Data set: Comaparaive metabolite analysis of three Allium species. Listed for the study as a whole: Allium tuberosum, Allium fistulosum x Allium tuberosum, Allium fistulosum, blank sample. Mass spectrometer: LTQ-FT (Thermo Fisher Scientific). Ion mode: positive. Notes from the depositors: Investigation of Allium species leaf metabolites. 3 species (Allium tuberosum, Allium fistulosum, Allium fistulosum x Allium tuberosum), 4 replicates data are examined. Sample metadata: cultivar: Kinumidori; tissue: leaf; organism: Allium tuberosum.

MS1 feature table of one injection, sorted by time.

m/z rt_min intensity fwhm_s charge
269.813 27.97 2.0e4 92 -
224.012 28.00 6.4e4 9 -
818.913 28.00 2.1e4 29 -
224.186 28.00 2.0e4 22 -
221.066 28.04 5.5e4 11 -
821.360 28.04 4.3e4 8 -
224.012 28.07 7.4e4 11 -
269.808 28.10 1.8e4 19 -
805.329 28.16 3.1e4 7 -
1123.679 28.16 1.8e4 20 -
810.449 28.19 2.4e4 165 -
308.000 28.19 2.1e4 29 -
309.998 28.19 1.9e4 48 -
380.036 28.26 1.7e4 24 -
142.097 28.29 4.6e4 15 -
264.090 28.35 2.7e4 40 -
951.387 28.38 5.6e4 7 -
344.149 28.41 5.1e4 11 -
142.097 28.41 4.1e4 24 -
503.249 28.43 2.1e4 9 -
378.029 28.43 1.8e4 55 -
557.186 28.46 6.8e4 11 -
242.074 28.46 2.9e4 66 -
1118.723 28.50 7.2e4 252 -
488.121 28.50 5.3e4 11 -
529.148 28.50 5.2e4 11 -
1006.498 28.50 3.1e4 7 2
611.106 28.50 3.0e4 9 -
410.202 28.50 2.0e4 9 -
589.322 28.53 3.3e4 13 -
282.101 28.56 7.5e4 55 -
541.136 28.59 3.6e4 7 -
377.041 28.62 6.0e4 24 1
142.098 28.62 3.6e4 13 -
582.163 28.62 3.1e4 9 -
380.036 28.65 1.6e4 18 -
316.092 28.68 3.1e4 58 -
283.100 28.68 1.8e4 24 -
266.233 28.74 3.8e4 100 -
249.206 28.74 3.6e4 22 -
142.097 28.77 4.2e4 26 -
821.360 28.80 1.0e5 11 1
558.585 28.83 4.0e4 35 3
810.399 28.86 7.9e4 54 -
818.914 28.86 2.4e4 40 -
376.032 28.86 2.0e4 90 -
269.811 28.86 2.0e4 22 -
811.437 28.89 2.1e4 188 -
539.626 28.89 1.7e4 13 -
561.197 28.92 4.5e4 9 -
541.281 28.92 2.4e4 81 -
419.191 28.99 2.0e4 19 -
811.373 28.99 1.9e4 50 -
242.074 29.02 3.0e4 20 -
505.099 29.02 2.0e4 49 -
269.814 29.02 1.7e4 26 -
317.090 29.05 2.3e4 52 -
589.322 29.08 9.5e4 9 -
643.241 29.08 3.5e4 11 -
470.357 29.08 1.4e4 50 -
534.052 29.11 3.1e4 65 -
224.012 29.14 7.2e4 16 -
142.097 29.14 4.2e4 16 -
243.071 29.14 3.1e4 132 -
578.813 29.14 1.7e4 7 -
540.947 29.17 6.5e4 191 -
223.064 29.20 4.3e4 121 -
382.029 29.20 2.8e4 46 -
179.874 29.20 1.7e4 18 -
384.295 29.20 1.6e4 22 -
347.085 29.23 2.4e4 102 -
578.311 29.23 2.1e4 13 -
1119.726 29.29 4.8e4 253 -
142.098 29.29 3.4e4 15 -
455.100 29.32 3.4e4 7 -
269.811 29.32 1.8e4 13 -
1132.736 29.32 1.5e4 9 -
376.043 29.35 4.3e4 20 -
316.092 29.35 3.5e4 40 -
224.012 29.41 7.2e4 26 -
142.097 29.41 4.1e4 53 -
378.025 29.41 2.4e4 188 -
625.230 29.41 2.1e4 19 -
242.078 29.44 1.5e4 32 -
419.228 29.47 5.3e4 7 -
223.064 29.47 4.0e4 32 -
242.074 29.47 3.2e4 37 -
532.184 29.47 3.0e4 7 -
282.101 29.53 9.1e4 62 -
379.038 29.53 8.4e4 106 -
249.206 29.53 4.4e4 49 -
266.232 29.53 3.6e4 36 -
264.090 29.53 2.7e4 41 -
359.747 29.53 2.0e4 36 -
859.305 29.56 6.5e4 7 -
1011.509 29.56 6.1e4 9 2
697.182 29.56 5.5e4 10 -
420.223 29.56 5.4e4 8 -
822.412 29.56 4.1e4 7 -
1011.469 29.56 3.5e4 7 -
362.017 29.56 3.3e4 16 -
376.032 29.56 2.0e4 23 -
282.102 29.59 7.4e4 7 -
316.053 29.59 2.3e4 12 -
316.096 29.59 1.8e4 58 -
609.310 29.59 1.6e4 14 -
299.026 29.62 3.9e4 12 -
907.299 29.62 3.4e4 15 -
618.020 29.70 7.7e4 7 -
472.146 29.76 4.0e4 10 -
1123.673 29.76 3.0e4 15 -
204.052 29.79 8.5e4 15 -
999.508 29.79 8.4e4 10 2
594.124 29.79 7.3e4 12 -
469.353 29.79 5.9e4 209 -
595.133 29.79 5.9e4 12 -
987.468 29.79 5.4e4 10 -
487.164 29.79 5.0e4 7 -
1188.482 29.79 3.6e4 7 -
258.088 29.82 1.0e5 12 -
479.120 29.82 6.2e4 10 -
396.222 29.82 5.5e4 10 -
474.148 29.82 5.4e4 8 -
757.350 29.82 4.8e4 7 -
811.377 29.82 4.1e4 12 -
164.024 29.82 3.1e4 7 -
610.264 29.82 1.9e4 12 -
204.048 29.85 5.6e4 14 -
241.070 29.90 1.6e4 25 -
241.074 29.93 1.1e5 7 -
469.964 29.93 9.5e4 21 -
618.020 29.96 9.6e4 14 -
609.259 29.99 7.3e4 50 -
810.373 29.99 6.4e4 104 2
303.976 29.99 4.7e4 7 -
620.015 29.99 3.5e4 10 -
497.029 30.02 6.1e4 42 -
348.973 30.02 2.6e4 21 -
376.042 30.05 5.0e4 25 -
609.290 30.07 1.0e5 35 -
533.199 30.07 4.9e4 12 -
299.026 30.07 4.6e4 12 -
316.053 30.07 2.3e4 8 -
818.412 30.07 2.2e4 16 -
811.435 30.13 2.0e4 25 -
558.585 30.15 3.0e4 14 -
1495.672 30.15 2.0e4 19 -
359.743 30.21 1.7e4 18 -
382.029 30.21 1.7e4 9 -
377.043 30.23 4.5e4 8 -
223.064 30.23 3.5e4 19 -
378.026 30.23 2.7e4 67 -
142.097 30.26 3.7e4 11 -
1123.677 30.26 2.3e4 14 -
376.032 30.26 2.1e4 32 -
308.000 30.26 1.6e4 17 -
317.090 30.28 2.0e4 17 -
811.388 30.28 1.8e4 22 -
578.812 30.28 1.6e4 9 -
242.074 30.31 3.3e4 36 -
625.275 30.31 1.8e4 16 -
224.012 30.33 7.3e4 8 -
269.808 30.33 1.9e4 14 -
223.064 30.36 4.0e4 10 -
283.100 30.39 1.7e4 27 -
376.042 30.41 3.8e4 7 -
515.168 30.44 5.7e4 10 -
619.263 30.44 5.5e4 8 -
204.051 30.44 4.5e4 13 -
382.029 30.44 1.9e4 21 -
612.289 30.47 1.9e4 22 -
812.419 30.50 3.0e4 11 -
378.029 30.50 1.6e4 50 -
609.241 30.50 1.5e4 13 -
378.043 30.50 1.5e4 19 -
249.206 30.53 3.6e4 27 -
317.090 30.53 2.9e4 42 -
505.099 30.53 1.8e4 40 -
282.101 30.55 7.6e4 13 -
558.920 30.55 2.8e4 8 -
380.036 30.55 1.8e4 33 -
236.184 30.60 5.6e4 83 -
578.311 30.60 1.9e4 66 -
810.399 30.63 7.2e4 19 -
204.051 30.63 3.7e4 30 -
359.751 30.63 1.9e4 6 -
223.064 30.66 4.6e4 16 -
500.158 30.68 4.3e4 10 -
309.998 30.68 2.2e4 77 -
243.071 30.71 3.9e4 40 -
195.088 30.71 1.4e4 27 -
315.089 30.71 1.4e4 29 -
437.238 30.74 7.1e4 10 -
515.157 30.74 5.9e4 11 -
532.184 30.74 3.0e4 8 -
609.310 30.74 2.1e4 87 -
299.026 30.74 2.0e4 11 -
393.102 30.74 1.6e4 8 -
198.185 30.74 1.6e4 30 -
223.539 30.74 1.4e4 7 -
377.041 30.76 6.7e4 208 -
1119.725 30.76 4.7e4 60 -
242.074 30.76 4.1e4 41 -
264.090 30.76 3.0e4 55 -
533.199 30.76 2.6e4 13 -
907.297 30.76 1.8e4 10 -
359.742 30.76 1.6e4 13 -
224.012 30.79 8.6e4 42 -
269.810 30.79 1.8e4 47 -
1132.738 30.79 1.6e4 14 -
142.097 30.82 3.8e4 13 -
376.028 30.82 2.6e4 120 -
1139.650 30.82 2.0e4 35 -
163.025 30.84 8.6e4 18 -
378.028 30.87 2.0e4 23 -
609.261 30.89 6.5e4 19 -
645.291 30.89 4.1e4 8 -
382.029 30.89 2.4e4 86 -
376.032 30.89 1.7e4 19 -
142.097 30.95 3.2e4 13 -
266.232 30.95 2.9e4 78 -
539.625 30.97 1.9e4 15 -
411.113 31.03 4.0e4 8 -
419.190 31.03 1.7e4 7 -
376.042 31.06 4.6e4 12 -
269.812 31.06 1.7e4 10 -
359.743 31.09 1.9e4 11 -
540.612 31.12 6.7e4 104 -
347.085 31.12 2.2e4 58 -
811.380 31.12 2.2e4 58 -
1124.680 31.12 1.6e4 35 -
282.101 31.15 8.2e4 9 -
223.064 31.15 4.9e4 56 -
142.098 31.15 3.7e4 26 -
1132.738 31.15 1.5e4 14 -
163.025 31.18 5.6e4 40 -
308.000 31.18 2.4e4 58 -
505.099 31.18 2.1e4 38 -
283.100 31.21 2.2e4 14 -
810.845 31.21 1.6e4 96 -
818.914 31.24 1.9e4 53 -
283.031 31.24 1.9e4 16 -
811.437 31.27 2.0e4 89 -
378.028 31.27 1.6e4 31 -
380.036 31.27 1.6e4 19 -
810.933 31.30 4.4e4 96 -
810.399 31.32 7.1e4 24 -
566.168 31.35 1.0e5 9 -
488.249 31.35 3.5e4 9 -
1079.496 31.35 2.2e4 9 -
540.604 31.35 1.7e4 21 -
465.233 31.38 5.8e4 9 -
872.274 31.41 4.4e4 16 -
886.699 31.41 3.8e4 19 -
327.057 31.41 3.2e4 10 -
872.241 31.41 2.3e4 22 -
810.343 31.41 1.8e4 100 -
1090.613 31.44 2.7e4 22 -
480.157 31.44 1.8e4 14 -
872.692 31.47 1.0e5 31 -
886.499 31.47 3.4e4 40 -
249.206 31.47 3.3e4 51 -
419.190 31.47 1.9e4 12 -
906.512 31.49 6.0e4 12 -
534.053 31.49 4.1e4 74 -
906.111 31.49 4.0e4 29 -
223.064 31.49 4.0e4 8 -
266.232 31.49 2.8e4 24 -
886.297 31.49 2.6e4 27 -
905.910 31.49 2.5e4 15 -
198.185 31.49 1.7e4 40 -
872.647 31.49 1.6e4 7 -
871.890 31.52 7.1e4 29 -
1090.111 31.52 4.4e4 22 -
1089.861 31.52 3.6e4 32 2
315.088 31.52 1.6e4 46 -
906.312 31.55 5.2e4 31 -
142.097 31.55 4.0e4 31 -
872.073 31.55 3.6e4 22 -
608.071 31.55 2.3e4 43 1
611.168 31.55 1.8e4 20 -
269.809 31.55 1.5e4 15 -
873.093 31.58 3.2e4 36 -
887.098 31.58 1.7e4 7 -
872.442 31.58 1.6e4 27 -
224.012 31.61 1.0e5 19 -
872.473 31.61 3.3e4 15 -
872.311 31.61 1.8e4 48 -
578.311 31.61 1.6e4 26 -
224.186 31.61 1.4e4 22 -
282.101 31.64 1.1e5 29 1
533.200 31.67 5.7e4 10 -
316.053 31.67 4.9e4 10 -
299.026 31.67 4.0e4 12 -
907.300 31.67 3.0e4 10 -
981.737 31.69 3.4e4 19 -
1155.514 31.72 8.0e4 8 1
840.218 31.72 4.0e4 8 -
981.939 31.72 3.9e4 14 -
981.538 31.72 3.7e4 19 -
981.337 31.72 3.4e4 14 -
564.274 31.72 3.3e4 12 -
529.228 31.72 3.2e4 7 -
393.095 31.72 1.9e4 12 -
1011.265 31.75 8.8e4 8 1
1110.498 31.75 8.8e4 7 1
847.315 31.75 6.6e4 12 -
540.613 31.75 6.3e4 10 -
1083.532 31.75 5.7e4 10 2
688.190 31.75 5.3e4 12 -
376.042 31.75 4.6e4 40 -
599.163 31.75 4.5e4 15 1
242.074 31.75 4.0e4 41 -
411.118 31.75 2.7e4 7 -
811.265 31.75 2.6e4 12 -
376.032 31.75 2.4e4 71 -
266.233 31.75 2.3e4 55 -
871.871 31.75 1.7e4 26 -
480.158 31.75 1.5e4 14 -
163.025 31.78 8.7e4 10 -
283.031 31.78 4.2e4 8 -
810.885 31.78 3.5e4 15 -
609.291 31.81 1.0e5 22 1
224.012 31.81 7.6e4 7 -
283.101 31.81 2.0e4 16 -
204.051 31.84 7.1e4 9 -
378.029 31.87 2.0e4 71 -
609.261 31.89 6.0e4 16 -
1099.389 31.92 1.0e5 7 -
664.189 31.92 6.0e4 9 -
224.012 31.92 6.0e4 7 -
1131.512 31.92 5.4e4 7 -
1072.032 31.92 4.9e4 10 -
469.964 31.92 4.0e4 9 -
142.097 31.92 3.7e4 24 -
620.016 31.92 2.9e4 12 -
308.000 31.92 2.3e4 19 -
470.357 31.92 2.1e4 50 -
787.178 31.95 9.5e4 7 -
252.054 31.95 5.0e4 12 -
325.042 31.95 4.9e4 10 -
872.112 31.95 1.8e4 21 -
810.377 31.98 5.1e4 197 1
497.029 31.98 4.9e4 16 -
523.253 31.98 1.8e4 9 -
618.020 32.01 6.9e4 30 -
442.337 32.01 2.0e4 19 -
315.098 32.01 1.9e4 29 -
282.102 32.04 7.9e4 16 -
303.976 32.04 2.9e4 27 -
224.012 32.07 6.6e4 9 -
540.612 32.10 5.3e4 22 -
871.890 32.13 5.1e4 34 -
249.206 32.13 4.2e4 24 -
997.067 32.13 3.9e4 38 -
558.920 32.13 2.6e4 14 -
906.511 32.16 2.5e4 24 -
1090.612 32.16 2.2e4 9 -
1123.677 32.16 2.1e4 60 -
872.892 32.19 7.4e4 63 -
497.029 32.19 5.9e4 22 -
469.354 32.19 5.0e4 70 -
242.074 32.19 3.2e4 33 -
818.413 32.19 2.2e4 31 -
242.077 32.19 1.6e4 25 -
811.919 32.22 8.5e4 413 -
997.794 32.22 2.5e4 15 -
578.311 32.22 2.3e4 32 -
468.076 32.22 2.1e4 11 -
1139.649 32.22 1.5e4 32 -
198.185 32.22 1.5e4 19 -
211.027 32.25 8.2e4 8 -
997.819 32.25 8.1e4 42 -
224.012 32.25 7.5e4 13 -
642.184 32.28 3.0e4 8 -
886.497 32.28 2.5e4 12 -
378.043 32.28 2.0e4 17 -
872.473 32.31 2.1e4 12 -
351.979 32.34 1.0e5 14 -
421.049 32.34 9.3e4 8 -
194.517 32.34 5.8e4 12 -
810.875 32.34 4.0e4 128 -
310.953 32.34 4.0e4 12 -
504.006 32.34 2.9e4 12 -
810.343 32.34 2.2e4 58 -
819.302 32.38 3.5e4 12 -
211.024 32.38 1.5e4 13 -
997.317 32.44 6.9e4 52 -
998.069 32.44 4.6e4 46 -
873.093 32.44 2.6e4 25 -
997.568 32.47 8.8e4 50 -
309.997 32.47 2.1e4 14 -
609.310 32.47 1.8e4 36 -
390.111 32.50 2.9e4 65 -
223.064 32.54 5.4e4 23 -
998.320 32.54 2.4e4 18 -
539.620 32.54 2.3e4 20 -
269.809 32.54 2.1e4 20 -
224.012 32.57 9.7e4 24 -
269.813 32.57 2.1e4 20 -
